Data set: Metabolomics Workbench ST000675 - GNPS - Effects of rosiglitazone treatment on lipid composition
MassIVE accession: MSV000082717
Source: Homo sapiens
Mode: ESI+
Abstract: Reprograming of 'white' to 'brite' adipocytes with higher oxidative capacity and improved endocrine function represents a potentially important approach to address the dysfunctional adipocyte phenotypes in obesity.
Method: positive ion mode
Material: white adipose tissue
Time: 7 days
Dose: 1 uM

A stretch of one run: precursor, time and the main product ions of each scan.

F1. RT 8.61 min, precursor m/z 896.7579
239.2368 1
277.2191 2
293.2101 1
313.2724 1
467.3737 6
493.3851 1
497.3822 1
505.3883 2
506.3976 2
523.3990 1
535.4058 1
549.4875 1
551.5014 19
561.4590 1
575.5179 1
577.5079 2
587.4708 1
589.4805 18
599.5067 1
605.4730 5
605.5510 1
614.4836 1
617.5121 1
623.4796 1
721.5956 6
808.6119 1
843.7141 1
845.6905 1
845.7246 5
861.6749 1
861.7068 2
878.7159 1
879.6753 1
879.7080 1
879.7650 1
896.7517 100

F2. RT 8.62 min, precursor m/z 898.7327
277.2175 7
467.3777 8
468.3685 7
551.4999 13
552.5076 27
553.5101 13
573.4904 21
587.5046 12
589.4956 10
590.4826 15
591.4821 20
591.5103 6
597.4775 12
599.4245 8
599.4429 14
599.4971 36
601.4541 16
601.4892 22
601.5109 40
602.5320 12
603.5068 7
603.5305 10
604.5441 13
615.4870 15
616.4839 11
616.5038 7
625.4411 34
627.4591 9
644.4873 7
722.6143 9
723.5939 6
847.7248 11
863.7088 76
880.7340 20
881.6814 100
881.7626 13

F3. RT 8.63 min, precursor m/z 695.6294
263.2376 4
264.2411 3
395.3160 15
396.3183 20
397.3307 33
398.3355 40
407.3160 35
408.3185 43
409.3329 14
410.3357 22
421.3310 10
422.3334 18
423.3479 3
424.3522 5
435.3391 3
436.3492 4
437.3634 1
438.3661 2
449.3536 2
450.3657 2
477.4017 2
478.4009 2
493.4225 2
494.4282 6
506.4301 2
521.4542 2
522.4637 3
561.4820 3
562.4914 9
575.5057 1
576.5049 19
580.5363 30
589.5172 14
590.5228 100
678.5644 3
678.5958 2

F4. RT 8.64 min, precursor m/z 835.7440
518.4263 8
519.4395 24
520.4406 40
521.4521 34
522.4589 52
523.4702 8
535.4341 29
536.4391 53
537.4490 19
538.4540 34
544.4445 13
546.4606 11
547.4691 35
548.4746 79
549.4848 31
550.4888 57
561.4502 23
562.4516 45
563.4672 40
564.4694 85
573.4868 13
574.4894 41
575.5008 22
576.5059 55
589.4797 21
590.4842 52
591.4978 12
592.5003 22
601.5179 24
602.5219 70
604.5404 16
617.5145 19
618.5150 62
782.6753 9
800.6830 100
818.6913 56

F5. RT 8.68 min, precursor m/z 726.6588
88.1139 43
408.3611 1
410.3349 1
453.3588 1
453.3879 1
467.4134 1
495.4397 3
523.4736 22
549.4772 1
551.5058 1
577.5215 3
691.6216 1
709.6087 1
726.6561 100

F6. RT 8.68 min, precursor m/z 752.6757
88.0790 1
88.1142 51
453.3547 1
465.3935 1
467.4111 1
479.3741 2
493.4257 8
495.4406 1
507.4080 1
521.4561 33
523.4747 1
549.4875 33
575.5126 1
577.5186 4
605.5472 3
735.6131 2
752.6707 100

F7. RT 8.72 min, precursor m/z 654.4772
71.0844 4
149.1267 3
265.2479 5
355.2874 35
381.2980 96
383.3157 33
409.3350 45
521.4554 3
549.4888 100
577.5144 17
581.2294 5
636.6544 4
637.3223 7

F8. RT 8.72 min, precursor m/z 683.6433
71.0523 2
95.0874 1
109.1025 1
121.1023 1
135.1177 1
239.2382 3
240.2415 2
247.2430 1
248.2462 1
265.2535 5
266.2575 4
381.3015 1
382.3054 1
383.3156 50
384.3193 56
409.3306 77
410.3351 77
411.3503 5
412.3510 7
437.3635 2
438.3668 5
466.3992 2
494.4290 2
496.4447 1
522.4628 1
549.4880 4
550.4918 19
577.5194 27
578.5213 100
666.5758 5
681.4150 2

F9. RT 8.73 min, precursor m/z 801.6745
219.1770 10
243.2109 8
261.2213 18
313.2755 9
317.2491 9
433.3799 4
471.4212 15
489.4355 4
491.4040 4
499.4556 8
505.3746 4
506.3968 5
517.3911 4
517.4496 12
519.4349 15
521.4570 9
523.4754 57
527.3749 6
537.4739 4
545.4502 100
547.4617 9
547.4915 8
549.4795 6
573.4882 70
575.4991 10
578.5182 4
601.4935 4
601.5316 8
602.5167 3
603.5184 3
604.5486 3
605.5433 4
783.6785 42
783.7036 40
784.5928 12
784.6232 20

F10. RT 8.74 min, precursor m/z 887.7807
259.2052 2
547.4695 2
548.4731 3
569.4540 2
570.4585 3
571.4757 3
572.4756 5
573.4858 6
574.4908 11
575.5031 6
576.5057 8
587.4695 2
588.4718 5
589.4805 8
590.4848 15
591.4982 2
592.5016 4
595.4725 4
596.4745 8
597.4880 1
598.4913 3
599.5025 5
600.5057 11
601.5168 3
602.5188 7
605.4781 1
613.4805 2
614.4869 4
615.4952 2
616.5020 4
631.4926 3
834.7084 4
851.7094 2
852.7154 100
869.7311 3
870.7205 10

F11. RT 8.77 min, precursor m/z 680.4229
133.0998 2
245.2192 5
263.2420 13
339.2716 3
381.2948 23
383.3117 45
383.3304 21
407.3116 92
409.3320 28
437.3599 4
439.2036 4
491.4117 5
495.2739 11
551.3375 11
575.5003 100
607.3969 9
627.2732 5
645.5651 12
645.5902 13
663.4304 6
663.4616 31
663.5763 7
680.4282 4

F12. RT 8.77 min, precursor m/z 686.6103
136.1182 1
240.2447 1
242.2455 1
265.2533 1
266.2531 1
267.2599 1
268.2585 1
356.3001 1
383.3127 2
384.3195 8
385.3235 11
386.3247 13
387.3253 5
409.3251 2
410.3350 11
411.3405 25
412.3395 26
413.3442 10
469.4043 1
551.4833 1
553.5031 1
578.5266 1
579.5250 12
580.5311 15
581.5346 34
651.6088 2
668.6013 1
669.5799 2
686.6096 100

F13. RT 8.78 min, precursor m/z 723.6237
59.0641 14
107.0878 1
109.0993 1
162.1397 1
173.1294 1
175.1541 1
191.1746 1
228.1725 1
234.1951 1
285.2591 1
407.3661 3
408.3750 2
409.3332 2
411.3531 2
425.3666 2
426.3766 3
437.3731 2
463.3766 1
491.3954 1
491.4195 1
506.4364 1
519.4385 2
520.4437 1
521.4522 2
547.4669 1
575.4999 1
575.5177 1
580.3661 2
603.5285 5
608.5615 1
632.6306 3
650.6553 2
706.4715 3
706.5046 15
706.6154 4
723.6217 100

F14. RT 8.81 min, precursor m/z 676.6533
137.1334 2
189.1611 1
203.1823 2
241.1962 2
252.2625 2
262.2418 4
264.2672 33
280.3003 3
282.2791 4
290.2847 5
292.2970 12
297.2531 4
311.2541 4
315.2665 4
320.3269 1
337.2776 12
339.2895 20
362.2724 9
363.2778 8
367.3285 1
367.3502 3
389.2960 6
390.3117 2
391.3076 4
393.3362 5
420.3163 11
447.3399 2
640.5942 2
640.6302 12
640.6567 3
641.5666 5
641.5906 18
658.6482 100
659.5697 1
659.6007 26
676.6461 43

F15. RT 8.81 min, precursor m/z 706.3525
119.0885 2
149.0974 2
407.3075 12
407.3314 19
409.3334 32
409.3631 5
411.3487 11
433.3289 23
435.3428 4
461.3634 3
523.4743 100
601.5189 22
601.5498 3
603.5464 5
671.6288 4

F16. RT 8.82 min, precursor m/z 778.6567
88.1139 47
467.4087 8
479.3763 1
493.4296 2
505.3895 4
519.4426 2
521.4548 13
547.4720 12
549.4878 17
575.5035 100
577.5201 9
603.5341 2
743.6240 2
761.6324 4

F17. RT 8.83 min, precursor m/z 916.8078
573.4856 1
575.5019 2
589.5187 4
597.4870 1
598.4869 3
599.4972 9
600.5052 12
601.5109 15
602.5224 3
603.5305 4
617.4805 5
618.5067 2
619.5043 3
627.5241 1
629.4788 3
631.4911 1
643.4971 2
863.7258 3
865.7320 2
880.7510 6
881.7477 100
898.7548 4
899.7177 2
899.7574 6

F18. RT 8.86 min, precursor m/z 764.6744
74.0983 10
88.1132 1
102.1308 1
465.3478 2
465.3875 1
466.3882 1
467.3868 3
491.3455 1
491.3745 3
492.4089 1
493.3781 1
493.3948 1
508.4132 1
519.4393 1
521.4475 1
535.4309 1
536.4424 2
547.4684 1
549.4883 2
563.4870 1
564.4562 2
575.4986 4
576.4890 1
577.5175 3
579.5308 13
601.5006 1
602.4979 1
747.5919 1
747.6249 2
762.1115 1
764.6653 100

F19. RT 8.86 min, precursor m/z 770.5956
161.1323 8
263.2376 1
471.3475 2
473.3615 24
499.3757 3
525.3937 34
527.4090 2
547.4711 100
753.5992 1

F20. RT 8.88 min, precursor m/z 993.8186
547.3946 3
548.4048 2
549.4157 2
550.4037 2
550.4157 3
552.4608 5
578.5286 2
579.5566 2
580.5503 3
604.5513 8
606.5477 3
607.5665 3
634.5997 2
660.5262 2
686.5613 2
693.5240 2
741.5651 6
743.5726 2
787.5603 5
801.5729 4
803.5602 2
816.6837 2
833.6135 2
847.6260 3
875.6617 2
924.8007 3
935.7130 11
940.7664 7
942.7326 2
942.7823 8
944.7726 2
958.7738 16
961.7850 2
976.7445 2
976.7930 2
993.8154 100

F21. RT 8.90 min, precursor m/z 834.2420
221.0852 4
281.0499 5
283.0500 4
343.0173 2
355.0690 13
356.0739 7
357.0741 10
415.0380 3
417.0345 3
431.0817 3
519.4348 2
521.4581 6
522.4609 3
523.4711 7
534.4241 2
535.4346 8
537.4503 8
547.4716 11
549.4908 6
561.4484 14
563.4633 5
575.5068 12
576.5040 4
577.5186 5
589.4836 11
602.5117 7
604.5295 2
616.5059 4
617.4985 3
617.5281 3
799.6830 3
816.6852 5
817.6473 3
817.6731 3
817.6978 13
834.2375 100

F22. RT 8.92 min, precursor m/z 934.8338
88.1141 8
277.2193 5
339.2850 5
491.3750 5
493.3879 8
494.3960 4
495.3957 5
534.4196 4
575.5054 5
577.5199 19
589.4797 11
599.5051 9
601.5148 6
602.5160 4
603.5328 48
604.5371 19
605.5436 35
613.4811 5
615.4974 37
616.5006 12
617.5135 89
618.5137 5
619.5262 13
632.5001 4
633.5067 17
634.5092 22
635.5163 46
637.4794 7
643.5294 17
661.5048 12
775.6454 15
881.7490 19
883.7555 9
899.7628 100
916.7671 5
917.7503 63

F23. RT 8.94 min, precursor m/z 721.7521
88.1136 38
245.2188 2
263.2367 3
264.2431 4
266.2801 3
337.2734 12
338.2772 13
339.2956 3
350.3513 3
407.3195 9
408.3175 8
421.3342 3
421.3645 4
422.3552 3
422.3759 2
423.3467 13
423.3816 12
424.3553 14
424.3850 19
436.3478 6
448.3525 11
466.4167 2
537.4856 5
538.4944 13
550.4759 6
552.5164 4
576.5133 3
580.5324 3
588.5042 4
606.5510 6
616.5365 17
634.6473 16
686.6155 100
703.6746 4
704.6254 23
721.7545 79

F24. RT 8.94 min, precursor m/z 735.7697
407.3154 9
408.3191 11
410.3363 7
411.3459 7
412.3493 10
435.3477 29
436.3519 59
437.3640 59
438.3667 87
439.3784 21
440.3833 30
461.3637 27
462.3670 60
463.3784 13
464.3828 26
489.3938 17
490.3964 38
492.4158 7
517.4250 9
518.4288 23
520.4441 19
522.4615 8
546.4602 15
547.4719 18
548.4765 55
549.4886 13
550.4916 41
573.4876 8
574.4905 38
575.5034 12
576.5082 48
601.5202 19
602.5230 100
630.5534 32
700.5963 10
718.6046 43

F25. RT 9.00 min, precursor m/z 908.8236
88.1141 8
277.2141 8
279.2265 7
313.2742 10
339.2904 6
467.3763 7
493.3889 9
549.4823 12
550.4964 6
551.5032 10
573.4854 12
574.4863 12
575.5006 34
576.5089 23
577.5185 100
578.5280 12
579.5296 40
589.4828 34
590.4875 11
591.4932 41
593.5157 10
599.5021 14
600.5042 13
601.5146 15
604.5361 7
605.5392 9
607.4926 6
609.5043 20
616.4951 11
617.5104 94
635.5250 51
749.6296 16
855.7405 21
857.7525 52
873.7501 100
891.7307 68

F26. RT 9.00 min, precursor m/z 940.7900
337.2748 1
339.2956 1
573.4906 3
575.4996 7
577.5045 2
597.4905 2
599.5004 3
601.5162 12
602.5203 2
603.5325 4
623.5021 10
625.5167 9
627.5291 2
641.5019 2
643.5162 2
645.5355 1
649.5162 5
651.5367 6
821.6573 1
887.7458 3
904.7626 1
905.7568 100
922.7747 3
923.7651 8
940.7887 99

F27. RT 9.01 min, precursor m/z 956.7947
88.1135 4
277.2196 1
293.2114 1
339.2889 1
575.5008 2
577.5086 1
589.4834 1
599.5002 1
601.5193 8
603.5324 4
613.4775 1
615.4985 2
621.4862 1
623.5074 2
625.5067 1
625.5317 1
627.5322 5
629.4768 3
629.5497 4
631.4928 2
639.4958 6
641.5103 3
649.5164 1
657.5093 5
659.5281 3
665.5171 2
781.6339 1
821.6646 3
838.6870 1
887.7540 1
903.7443 7
905.7584 16
921.7513 18
938.7786 5
939.7609 3
956.8002 100

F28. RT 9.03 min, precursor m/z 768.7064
60.0869 1
74.1016 1
88.1149 2
102.1286 27
205.1468 1
311.2354 1
467.3637 1
467.3834 1
468.3666 1
495.4055 4
495.4575 1
509.4485 1
521.4406 1
521.4611 3
523.4637 2
523.4854 2
539.4959 1
549.4929 2
551.4902 3
565.5186 1
577.5202 1
578.5076 1
579.5374 12
627.5397 1
750.6182 3
751.5840 1
768.6989 100

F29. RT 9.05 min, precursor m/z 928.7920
221.1524 3
275.2003 6
291.1952 3
293.2105 4
301.2204 3
319.2304 3
337.2802 4
339.2879 5
349.2327 3
517.3898 3
537.4242 4
549.4863 3
551.5039 7
573.4770 3
575.5046 34
577.5210 5
599.4941 4
599.5149 3
601.5174 69
603.5164 5
603.5367 16
611.4664 19
613.4778 11
613.5078 8
615.4956 3
629.4749 78
631.4907 49
655.4911 10
797.6230 17
840.6215 9
875.7216 3
877.7267 8
893.7383 100
895.7214 5
910.7195 5
911.7263 61

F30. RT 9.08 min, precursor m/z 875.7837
548.4615 4
561.4871 23
562.4888 46
563.5002 8
564.5081 17
573.4847 6
574.4850 10
575.4861 57
576.4669 68
577.4884 43
578.4808 71
579.5159 8
580.4965 7
587.5051 4
588.4722 5
588.5041 10
589.4810 9
589.5091 6
590.4863 34
592.4901 4
592.5169 4
593.4951 5
600.5148 5
601.5046 37
602.5104 63
603.4851 5
603.5251 16
604.5032 19
615.4971 28
616.4994 63
617.5047 4
618.5158 10
619.5085 4
840.7115 10
857.7542 27
858.7263 100

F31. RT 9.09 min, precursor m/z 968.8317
74.0958 6
100.1181 5
313.2777 5
337.2583 6
339.3034 5
467.3726 7
494.3755 4
536.4283 11
573.4620 4
575.4680 4
575.5119 12
577.5152 9
589.5208 6
599.4891 7
601.4948 6
601.5163 31
602.4998 5
603.5240 25
605.5252 6
613.4860 18
615.4924 25
623.5154 6
651.5178 11
651.5350 11
653.5485 13
653.5754 3
658.5135 3
686.5446 6
894.7146 4
932.7729 7
933.7034 9
933.7331 12
933.7847 100
950.7638 10
951.7030 15
951.7913 12

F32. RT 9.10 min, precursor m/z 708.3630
263.2240 9
265.2591 5
319.2639 5
337.2711 8
360.3593 3
407.3178 28
408.3208 9
409.3175 11
409.3337 60
409.3492 20
411.3252 3
411.3495 60
411.3835 6
411.4010 3
426.3942 12
435.3422 30
435.3596 4
437.3687 16
491.4049 3
495.4429 3
523.4726 6
575.4850 10
575.5091 20
603.5331 100
640.6364 45
667.2455 26
673.6010 45
691.5784 11

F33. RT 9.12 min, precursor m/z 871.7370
259.2069 1
277.2173 3
313.2731 1
467.3621 1
491.3676 1
541.4561 1
574.4761 1
575.5035 3
576.5065 2
577.5135 15
578.5137 1
579.5305 1
587.4647 1
588.4706 1
589.4791 12
590.4738 2
591.4943 3
597.4838 1
601.5185 1
613.4807 1
614.4840 4
615.4926 25
616.5042 1
617.5082 2
731.6221 1
733.6414 1
747.6113 1
771.6516 1
853.7254 8
854.7244 1
868.9338 1
871.7330 100

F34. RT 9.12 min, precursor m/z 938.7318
337.2738 5
339.2907 4
575.5044 7
577.5191 18
589.4848 20
591.4990 16
597.4810 4
599.4990 42
601.5184 58
603.5344 7
613.4849 7
615.4954 35
617.5137 45
619.5325 5
621.4884 6
623.5022 22
625.5203 50
627.5355 10
639.4975 25
641.5124 56
643.5307 11
651.5336 13
656.5040 4
665.5102 14
667.5282 8
685.5358 5
768.6204 5
769.6284 4
798.6245 6
838.6564 4
849.6608 12
850.6588 66
889.7488 8
903.7386 64
920.7366 58
921.7497 100

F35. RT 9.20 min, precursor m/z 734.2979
149.0995 4
250.2538 4
367.2826 4
435.3501 14
437.3732 4
439.3768 2
461.3464 6
461.3664 19
463.3740 6
489.3910 17
491.4367 1
519.4428 1
520.5081 4
523.4634 3
534.5099 5
545.4526 4
547.4678 12
549.4749 9
551.5013 100
551.5330 3
575.5040 6
601.5190 7
717.6021 15
732.2761 5

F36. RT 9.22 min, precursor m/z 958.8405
88.1145 9
277.2181 1
293.2119 1
303.2308 1
339.2904 1
575.5009 1
577.5240 1
597.4883 1
599.5062 1
601.5188 1
603.5374 5
604.5372 1
605.5442 1
613.4836 3
615.4955 2
623.5031 1
625.5226 2
627.5347 1
629.5480 7
631.4933 6
631.5687 3
641.5126 6
643.5280 3
657.5081 1
659.5251 7
783.6540 1
823.6816 2
889.7543 1
905.7597 5
907.7748 13
923.7689 16
940.7980 4
941.7767 2
958.8275 100

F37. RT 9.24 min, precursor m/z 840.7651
313.2734 2
517.4293 1
518.4257 2
519.4390 3
520.4469 2
521.4550 9
523.4717 33
524.4755 8
525.4792 8
541.4208 1
542.4297 2
543.4368 4
544.4454 2
545.4495 3
546.4652 1
547.4687 1
549.4875 100
550.4860 1
551.5042 80
552.5049 2
553.5098 2
565.4825 4
566.4850 16
567.4901 19
577.5186 16
578.5262 2
579.5289 5
593.5156 2
594.5189 6
595.5214 7
597.4823 2
599.4976 2
625.5027 2
805.7311 13
823.6712 6
823.7327 24

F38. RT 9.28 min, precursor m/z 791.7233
263.2311 4
264.2360 4
489.3913 6
490.3964 23
491.4047 52
492.4098 75
493.4164 100
494.4200 79
495.4296 34
496.4375 17
517.4176 6
518.4270 14
519.4304 21
520.4374 16
523.4700 4
544.4438 4
545.4538 7
546.4570 11
547.4618 8
548.4674 9
563.4713 3
572.4725 6
573.4819 15
574.4802 18
575.4960 13
576.4957 14
578.5148 3
599.5045 4
600.5093 20
601.5066 55
602.5128 71
603.5259 28
604.5266 34
756.6505 15
773.6514 3
774.6572 79

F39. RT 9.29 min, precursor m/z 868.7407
88.1131 9
266.2560 2
313.2763 2
314.2761 1
339.2913 1
523.4763 1
548.4747 2
549.4812 22
550.4904 47
551.4951 61
552.5056 27
553.5077 25
567.4869 3
568.4850 2
569.5094 1
575.5034 21
576.5067 60
577.5129 100
578.5226 66
579.5267 68
580.5258 1
581.5280 2
592.5012 1
593.5029 4
594.5062 7
595.5179 6
604.5351 3
605.5406 4
612.4651 1
622.5281 1
815.7390 1
832.7445 4
833.7474 45
850.7613 2
851.6725 1
851.7589 34

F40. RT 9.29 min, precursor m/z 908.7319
88.1126 3
102.1282 3
263.2368 4
277.2204 2
313.2709 7
339.2854 4
479.3679 3
533.4464 2
551.5042 5
573.4846 12
575.5018 30
577.5159 100
578.5238 3
579.5306 18
589.4813 14
591.4985 21
597.4865 19
599.5013 52
601.5150 68
603.5378 5
604.5301 2
605.5458 4
609.5145 2
617.5113 46
635.5193 3
717.5956 3
731.6202 7
745.6295 3
839.7450 6
855.7467 10
857.7552 38
873.7586 29
890.7751 8
891.7079 22
891.7732 2
905.8630 2
